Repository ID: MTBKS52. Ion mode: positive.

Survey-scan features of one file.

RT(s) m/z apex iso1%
736 395.806 2.0e0 -
737 125.974 8.1e0 -
737 188.983 3.0e0 -
737 137.970 1.2e1 -
737 114.971 8.4e0 -
737 147.961 7.1e0 -
737 109.521 5.1e0 -
738 223.995 2.3e1 -
738 140.952 9.7e0 -
738 122.968 5.1e0 -
738 274.873 1.1e1 -
738 149.962 8.1e0 -
739 340.369 1.1e1 -
739 242.897 9.1e0 -
739 108.024 6.1e0 -
740 140.995 2.4e1 -
740 145.954 1.8e1 -
740 179.994 3.0e0 -
740 290.907 3.0e0 -
740 130.003 2.0e0 -
740 111.075 2.0e0 -
741 101.073 1.2e1 -
741 354.930 6.1e0 -
741 181.994 4.1e0 -
741 102.512 3.0e0 -
741 115.967 3.1e1 -
741 165.987 2.0e1 -
742 137.964 1.1e1 -
742 101.508 9.3e0 -
742 114.016 8.1e0 -
742 149.991 6.1e0 -
743 101.015 7.1e0 -
743 102.092 6.1e0 -
743 420.798 3.0e0 -
744 272.886 8.1e0 -
744 108.968 7.2e0 -
744 306.893 6.1e0 -
744 110.526 5.1e0 -
744 111.837 4.1e0 -
744 169.987 1.2e1 -
744 109.023 5.1e0 -
744 179.993 5.1e0 -
744 108.524 3.0e0 -
744 638.730 2.0e0 -
745 243.890 2.3e1 -
745 113.512 6.1e0 -
745 118.964 2.0e0 -
745 130.971 2.7e1 -
745 101.009 7.1e0 -
746 153.136 3.0e0 -
747 130.005 6.1e0 -
747 284.924 1.5e1 -
747 153.988 9.5e0 -
747 155.968 8.1e0 -
747 102.030 3.0e0 -
748 100.960 8.1e0 -
748 108.965 6.1e0 -
748 113.518 4.1e0 -
748 167.994 8.1e0 -
748 101.964 6.9e0 -
748 108.025 5.1e0 -
749 274.864 1.1e1 -
749 313.910 1.0e1 -
749 223.994 2.4e1 -
749 100.011 1.6e1 -
749 453.791 5.1e0 -
749 112.162 2.0e0 -
749 113.373 2.0e0 -
750 193.015 7.1e0 -
750 306.903 6.1e0 -
750 109.029 4.1e0 -
750 172.995 4.1e0 -
750 205.078 4.1e0 -
750 140.994 2.6e1 -
750 209.016 3.0e0 -
751 108.523 3.0e0 -
751 115.967 3.4e1 -
751 429.319 7.1e0 -
752 282.917 1.5e1 -
752 102.130 7.1e0 -
752 108.961 7.1e0 -
752 341.910 4.1e0 -
752 149.026 2.1e1 -
752 108.027 7.1e0 -
752 230.899 2.0e0 -
753 231.953 6.1e0 -
753 111.887 2.0e0 -
753 141.001 2.9e1 -
753 142.991 1.7e1 -
753 149.991 1.2e1 -
753 256.914 9.1e0 -
754 109.019 4.1e0 -
754 102.040 4.1e0 -
754 282.913 1.2e1 -
754 163.991 1.2e1 -
754 130.010 7.1e0 -
755 115.968 3.2e1 -
755 124.970 6.1e0 -
755 140.467 5.1e0 -
755 110.518 6.1e0 -
755 102.125 5.1e0 -
755 715.195 4.1e0 -
756 556.464 9.0e0 -
756 242.886 6.1e0 -
756 487.294 2.0e0 -
756 117.965 1.4e1 -
756 138.990 1.2e1 -
756 155.972 5.6e0 -
757 128.959 2.4e1 -
757 130.967 1.6e1 -
757 101.509 1.2e1 -
757 204.973 4.1e0 -
757 113.387 3.0e0 -
757 538.670 2.0e0 -
757 114.975 7.1e0 -
757 161.979 4.4e0 -
758 145.962 2.5e1 -
758 149.024 2.2e1 18
758 140.956 1.6e1 -
759 109.024 6.1e0 -
759 223.991 2.3e1 -
759 108.022 7.1e0 -
760 100.015 1.2e1 -
760 183.965 8.1e0 -
760 430.344 4.2e0 -
760 394.318 3.0e0 -
760 165.988 2.5e1 -
760 149.029 2.2e1 -
760 101.075 1.4e1 -
760 274.860 1.1e1 -
760 111.982 1.1e1 -
760 114.017 8.1e0 -
760 110.522 6.1e0 -
761 102.133 8.1e0 -
761 124.964 8.1e0 -
761 243.887 2.4e1 -
761 341.349 4.1e0 -
761 469.221 2.0e0 -
761 530.701 2.0e0 -
762 491.285 8.1e0 -
762 425.356 4.1e0 -
762 110.517 5.1e0 -
763 201.006 8.1e0 -
763 113.017 3.0e1 -
763 243.892 2.3e1 -
763 144.983 1.4e1 -
763 195.992 7.1e0 -
763 101.972 5.2e0 -
764 140.960 2.2e1 -
764 130.969 1.7e1 -
764 156.997 9.9e0 -
764 242.895 8.8e0 -
764 340.361 1.9e1 -
764 100.012 1.5e1 -
764 151.946 3.0e0 -
764 261.230 1.4e0 -
765 128.959 2.9e1 -
765 127.969 5.1e0 -
765 125.967 1.5e1 -
765 468.393 1.2e1 -
765 114.980 5.1e0 -
766 102.082 4.1e0 -
766 119.959 3.0e0 -
767 284.920 1.8e1 -
767 338.289 1.0e1 -
767 112.972 8.5e0 -
767 113.517 6.1e0 -
767 252.485 2.0e0 -
767 101.507 1.2e1 -
768 149.992 5.1e0 -
768 199.976 4.1e0 -
768 482.394 4.1e0 -
768 110.902 3.0e0 -
768 429.323 2.3e1 -
768 110.524 7.4e0 -
768 108.967 5.1e0 -
769 385.316 1.3e1 -
769 195.990 1.1e1 -
769 130.012 3.0e0 -
769 103.959 3.0e0 -
769 512.422 6.1e0 -
769 102.094 4.1e0 -
770 115.967 3.2e1 10
770 114.022 9.1e0 -
770 473.343 1.0e1 -
770 113.094 3.0e0 -
771 195.999 9.1e0 -
771 169.986 7.1e0 -
771 239.880 5.1e0 -
771 102.139 5.1e0 -
771 299.884 3.0e0 -
771 562.399 3.0e0 -
771 144.986 1.5e1 -
772 101.014 1.3e1 -
772 100.012 2.2e1 -
772 101.072 1.3e1 -
772 108.964 9.1e0 -
772 114.978 8.6e0 -
773 101.511 1.0e1 -
773 511.757 2.0e0 -
